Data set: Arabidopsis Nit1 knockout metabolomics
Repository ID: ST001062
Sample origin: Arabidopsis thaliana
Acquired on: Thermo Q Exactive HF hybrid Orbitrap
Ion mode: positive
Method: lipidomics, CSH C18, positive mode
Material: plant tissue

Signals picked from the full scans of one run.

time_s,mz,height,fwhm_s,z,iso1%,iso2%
344,812.6927,2.6e6,4,1,61,19
344,151.0756,1.4e6,4,1,14,-
344,774.2545,1.0e6,3,1,76,71
344,187.0618,9.1e5,18,-,-,-
344,869.5591,5.5e5,4,1,56,25
344,667.5450,4.4e5,4,1,52,-
344,814.6299,2.7e6,6,1,52,20
344,887.5676,1.1e6,4,1,58,20
344,811.6728,9.2e5,4,-,-,-
345,587.3387,9.0e5,4,1,43,20
346,828.6565,2.4e6,4,1,64,17
346,850.6393,1.9e6,7,1,53,21
346,767.6312,1.5e6,3,1,63,17
346,758.5704,1.0e6,3,1,59,-
346,901.5500,7.5e5,3,1,72,-
346,186.1353,6.9e5,3,-,-,-
346,603.5357,5.8e5,2,1,33,-
346,279.1529,5.7e5,4,-,-,-
346,955.6334,4.5e5,2,1,63,-
346,186.1407,4.4e5,3,-,-,-
346,532.4404,4.7e6,4,1,34,-
346,760.5861,1.5e6,4,1,52,-
346,515.4137,1.3e6,4,-,-,-
346,791.5662,1.2e6,4,-,-,-
346,919.5589,8.5e5,4,1,66,27
346,209.0811,6.5e5,7,-,-,-
346,537.5367,6.1e5,4,-,-,-
346,896.6745,4.7e5,4,1,61,-
346,214.0744,6.7e5,10,-,-,-
348,842.5918,3.5e6,5,1,49,15
348,993.6501,2.9e6,2,1,64,23
348,770.5708,2.9e6,2,1,49,13
348,800.6174,2.5e6,3,1,54,14
348,540.5360,2.3e6,3,1,42,7
348,885.5539,2.1e6,9,1,76,-
348,236.1679,1.8e6,15,-,-,-
348,868.6076,1.3e6,5,1,53,16
348,788.5185,1.0e6,6,1,57,-
348,834.5996,9.0e5,3,1,55,-
348,747.6085,7.8e5,2,1,59,-
348,988.6944,7.7e5,3,1,83,19
348,792.5681,7.3e5,4,1,45,-
348,562.5180,6.4e5,2,1,33,-
348,537.3954,6.0e5,5,1,40,-
348,191.0707,4.9e5,5,-,-,-
348,769.4877,4.8e5,12,1,44,-
348,680.5985,4.7e5,3,1,41,-
348,865.5772,4.5e5,5,-,-,-
348,413.2669,7.9e5,5,1,27,-
348,551.4258,6.8e5,5,-,-,-
348,302.1449,5.2e5,6,-,-,-
350,451.3578,1.3e6,4,1,45,13
350,503.4102,9.6e5,3,1,36,-
350,864.5738,8.2e5,5,-,-,-
350,629.4553,1.3e6,3,1,39,7
350,478.3899,7.8e5,14,-,-,-
350,740.5480,7.6e5,3,1,55,-
350,242.1209,6.4e5,59,-,-,-
351,749.6245,4.0e6,3,1,60,14
351,636.5564,3.9e6,3,1,41,8
351,591.4993,2.6e6,3,1,42,12
351,723.5213,2.3e6,3,1,54,14
351,573.4882,1.2e6,3,1,41,-
351,152.1285,5.6e5,3,-,-,-
351,789.6167,3.0e6,3,1,57,21
351,786.6678,1.1e6,3,1,29,-
351,662.5732,9.8e5,3,1,47,-
351,313.2741,9.3e5,3,-,-,-
351,335.2584,8.0e5,3,-,-,-
351,617.5152,6.8e5,2,1,35,-
351,655.4710,5.4e5,2,-,-,-
352,490.4262,4.9e5,3,1,38,-
352,474.4030,4.8e5,4,-,-,-
353,707.4924,4.4e6,4,-,-,-
353,574.5178,2.8e6,4,1,36,-
353,736.5437,2.5e6,4,1,48,15
353,165.8606,2.3e6,3,2,12,-
353,165.8651,1.5e6,3,2,12,-
353,473.3997,1.3e6,5,-,-,-
353,170.1170,1.2e6,3,-,-,-
353,166.1113,1.0e6,3,-,-,-
353,607.3912,9.3e5,2,-,-,-
353,748.5943,8.6e5,2,1,43,-
353,170.1217,7.7e5,3,-,-,-
353,731.4923,7.6e5,4,-,-,-
353,166.1159,7.3e5,3,-,-,-
353,792.6056,6.9e5,4,1,47,-
353,754.5566,6.7e5,3,1,27,-
353,664.3917,6.5e5,4,-,-,-
353,800.6560,6.0e5,7,-,-,-
353,701.4114,6.0e5,4,1,57,-
353,732.4958,6.0e5,2,1,26,-
353,187.6364,5.6e5,4,-,-,-
353,170.3678,4.9e5,3,-,-,-
353,407.2959,4.6e5,4,-,-,-
354,800.6172,1.5e6,4,-,-,-
354,848.5058,1.1e6,3,-,-,-
354,722.5319,7.7e5,4,-,-,-
354,812.5814,7.0e5,4,1,47,-
354,694.4970,5.4e5,4,1,29,-
354,706.4972,4.9e5,3,-,-,-
354,214.1021,1.3e6,12,-,-,-
355,406.7941,7.6e5,4,-,-,-
355,608.3924,4.7e5,3,-,-,-
356,887.5681,1.3e6,4,1,57,21
356,856.6074,6.5e5,5,1,50,-
356,849.5081,4.6e5,4,-,-,-
356,801.6208,8.9e5,6,-,-,-
356,503.4101,8.0e5,3,1,40,-
357,339.2898,3.5e6,3,1,26,4
357,577.5197,3.4e6,3,1,39,10
357,611.5562,6.8e5,4,-,-,-
357,629.5669,6.2e5,4,1,48,-
357,612.5585,6.0e5,3,1,24,-
357,313.2741,4.7e6,3,1,19,-
357,595.5303,1.3e6,3,-,-,-
357,795.5392,1.0e6,4,1,46,13
358,802.6421,1.9e6,3,1,59,13
358,420.8098,6.5e5,3,2,60,-
358,664.6030,4.8e5,3,1,57,-
358,770.5708,2.8e6,4,1,55,15
358,324.2173,2.3e6,14,1,23,-
358,865.5273,8.4e5,4,1,57,24
358,214.1057,5.6e5,14,-,-,-
358,840.6126,5.2e5,3,1,57,-
358,792.5538,5.0e5,4,1,45,-
359,892.5304,4.8e5,4,-,-,-
359,436.3426,6.0e5,13,-,-,-
359,909.5385,1.2e6,5,1,76,31
359,596.5288,7.7e5,5,-,-,-
359,723.5219,5.6e5,4,1,60,-
360,762.6016,3.4e6,3,1,52,13
360,891.5278,7.7e5,4,-,-,-
360,214.1011,1.1e6,7,-,-,-
360,475.4303,6.2e5,3,1,34,-
361,812.6941,1.0e6,3,1,69,22
361,766.6530,6.1e5,3,1,65,-
361,341.3055,4.7e5,4,-,-,-
361,579.5355,4.4e5,3,1,44,-
361,838.6574,2.1e6,2,-,-,-
361,796.6103,1.9e6,4,1,55,-
361,751.5517,1.1e6,4,1,53,17
361,925.5359,1.1e6,4,1,60,27
361,773.5343,9.3e5,3,1,70,20
361,413.2666,9.3e5,6,1,23,-
361,603.4622,7.2e5,3,-,-,-
361,455.3734,5.9e5,3,-,-,-
362,301.1412,3.4e6,9,1,19,-
362,812.5782,7.4e5,4,1,49,-
362,187.0578,6.2e5,15,-,-,-
362,852.6734,4.5e5,3,1,58,-
362,771.5874,4.5e5,3,-,-,-
363,903.5644,2.2e6,5,1,65,24
363,782.6459,1.7e6,4,1,58,-
363,787.6019,4.8e5,5,-,-,-
364,214.1021,1.3e6,5,-,-,-
364,200.0740,7.9e5,33,-,-,-
364,214.0803,1.3e6,13,-,-,-
365,654.6042,3.2e6,4,1,45,11
365,810.5992,1.8e6,4,1,47,-
365,767.6343,1.7e6,3,1,56,20
365,236.1679,1.7e6,14,-,-,-
365,197.1508,6.5e5,3,-,-,-
365,996.7174,4.9e5,2,1,61,64
365,758.5699,4.8e5,4,1,44,-
365,811.6722,4.8e5,7,-,-,-
365,156.1133,8.3e5,7,-,-,-
365,969.6499,8.0e5,4,1,68,26
365,188.0550,6.0e5,15,-,-,-
366,131.1626,1.6e6,5,-,-,-
366,852.6490,7.5e5,4,1,48,12
367,214.0742,6.1e5,15,-,-,-
367,228.1052,6.1e5,34,-,-,-
367,279.1526,5.2e5,4,-,-,-
367,800.6251,3.8e6,4,1,56,17
367,907.5336,2.9e6,2,1,61,25
367,814.6331,1.4e6,4,1,53,-
367,366.2643,1.2e6,14,1,25,-
367,891.5284,7.4e5,3,-,-,-
367,478.3898,7.1e5,7,-,-,-
367,341.3056,4.8e5,4,-,-,-
368,856.6066,6.7e5,2,1,39,-
368,209.0810,6.7e5,6,-,-,-
368,221.3845,4.7e5,3,-,-,-
368,918.5275,4.5e5,3,-,-,-
369,748.6609,3.6e6,13,1,58,-
369,214.1014,9.9e5,6,-,-,-
370,1072.3089,6.2e5,3,1,95,-
370,980.6477,4.6e6,5,1,72,46
370,223.3888,4.2e6,5,2,37,-
370,223.6393,3.0e6,5,2,16,-
370,994.6650,2.5e6,5,1,82,48
370,720.5540,2.1e6,7,1,49,-
370,895.4420,1.7e6,3,-,-,-
370,895.6503,1.3e6,5,-,-,-
370,953.6024,8.0e5,2,-,-,-
370,834.5314,7.5e5,3,1,56,-
370,750.6675,7.1e5,4,-,-,-
370,1074.3091,7.0e5,1,-,-,-
370,304.2081,6.6e5,5,-,-,-
